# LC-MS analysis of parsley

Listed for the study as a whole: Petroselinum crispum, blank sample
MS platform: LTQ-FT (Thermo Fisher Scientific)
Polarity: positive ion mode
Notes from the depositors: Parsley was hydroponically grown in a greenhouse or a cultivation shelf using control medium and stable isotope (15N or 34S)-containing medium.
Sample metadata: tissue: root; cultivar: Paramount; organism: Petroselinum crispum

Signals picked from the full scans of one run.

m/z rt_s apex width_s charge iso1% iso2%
483.7230 3480 2.0e4 32 - - -
1127.6407 3496 1.9e4 38 - - -
859.2630 3501 1.7e5 16 - - -
664.3255 3501 8.1e4 27 - - -
624.2573 3501 7.1e4 21 - - -
584.2626 3501 4.5e4 38 - - -
1122.3477 3501 2.1e4 64 - - -
199.0289 3507 1.2e4 134 - - -
561.2909 3512 1.7e5 22 1 27 -
596.2625 3512 9.7e4 22 - - -
748.6421 3512 2.5e4 155 - - -
747.0823 3512 2.3e4 43 - - -
565.2415 3512 1.5e4 32 - - -
682.2994 3518 2.1e4 77 - - -
1127.6278 3518 1.7e4 42 - - -
782.3080 3523 1.2e5 21 - - -
470.1940 3523 6.7e4 31 2 53 -
796.2848 3523 3.1e4 37 - - -
580.2298 3533 3.5e4 36 - - -
518.4656 3533 1.6e4 42 - - -
376.2299 3539 5.9e4 25 - - -
859.2606 3539 3.6e4 24 - - -
847.0684 3543 1.6e4 49 - - -
371.6693 3548 6.2e4 19 - - -
375.2634 3548 5.3e4 34 - - -
843.0950 3548 3.5e4 71 - - -
1120.6128 3552 2.9e4 195 - - -
675.7502 3552 2.3e4 200 - - -
747.0941 3552 2.2e4 44 - - -
615.7939 3552 1.8e4 99 - - -
624.2569 3557 1.5e5 20 1 33 -
564.2363 3557 4.4e4 44 - - -
438.2478 3563 1.3e5 20 - - -
782.3261 3563 8.9e4 15 - - -
830.3253 3563 1.9e4 25 - - -
966.1302 3563 1.4e4 60 - - -
648.2935 3567 1.1e5 19 - - -
613.2959 3567 6.6e4 30 - - -
616.2909 3572 5.0e4 30 - - -
370.2480 3572 2.4e4 43 - - -
742.2637 3572 1.6e4 43 - - -
357.1326 3577 4.6e4 19 - - -
724.3227 3582 1.3e5 36 1 42 -
510.2256 3582 3.5e4 19 - - -
469.2526 3586 2.4e4 20 - - -
614.2663 3591 7.1e4 35 - - -
726.2858 3591 6.1e4 26 - - -
741.2783 3597 1.4e5 27 1 44 -
615.2771 3597 3.2e4 23 - - -
843.0970 3597 3.2e4 115 - - -
610.5669 3613 2.3e4 144 - - -
767.3163 3617 1.0e5 14 - - -
548.2421 3617 3.3e4 24 - - -
592.3756 3617 2.0e4 36 - - -
580.2258 3617 1.5e4 25 - - -
398.2432 3622 1.7e5 19 - - -
278.2110 3622 1.1e5 24 - - -
662.3098 3622 7.9e4 15 - - -
830.3296 3622 6.6e4 24 - - -
435.2482 3622 6.0e4 29 - - -
417.2380 3622 2.7e4 24 - - -
1122.3701 3622 2.1e4 29 - - -
747.0889 3622 2.1e4 58 - - -
518.8377 3622 2.0e4 65 - - -
341.2521 3622 1.4e4 52 - - -
964.8274 3627 3.1e4 67 - - -
959.6882 3627 2.2e4 46 - - -
673.2251 3627 1.6e4 35 - - -
626.2728 3632 1.3e5 26 - - -
828.3148 3632 4.7e4 48 - - -
772.2957 3643 7.1e4 34 1 46 38
724.3237 3643 5.6e4 23 - - -
292.2265 3643 2.5e4 29 - - -
468.2588 3649 2.9e4 39 - - -
439.2789 3655 7.2e4 18 - - -
748.3449 3661 3.0e4 41 - - -
596.2630 3673 1.6e5 33 1 32 -
578.2508 3673 4.4e4 23 1 42 -
652.1524 3679 1.6e4 56 - - -
725.2865 3688 1.1e5 13 1 40 -
741.2800 3688 8.2e4 33 1 46 28
681.2803 3688 7.1e4 18 - - -
199.0284 3688 1.3e4 43 - - -
628.2904 3688 1.2e4 45 - - -
971.3177 3692 5.5e4 23 - - -
435.2482 3692 4.9e4 18 - - -
675.7520 3692 1.8e4 23 - - -
343.2674 3692 1.2e4 33 - - -
439.2431 3697 6.2e4 18 - - -
699.2982 3697 4.8e4 23 - - -
739.2638 3702 2.6e4 33 - - -
468.2046 3707 6.2e4 20 - - -
626.2721 3712 4.7e4 19 - - -
405.2387 3725 1.2e5 22 - - -
839.1619 3728 1.7e5 29 - - -
560.3206 3728 1.6e5 20 - - -
748.6451 3728 1.5e5 29 - - -
565.9248 3728 1.5e5 16 - - -
565.4612 3728 1.0e5 12 - - -
241.1584 3731 1.8e5 20 - - -
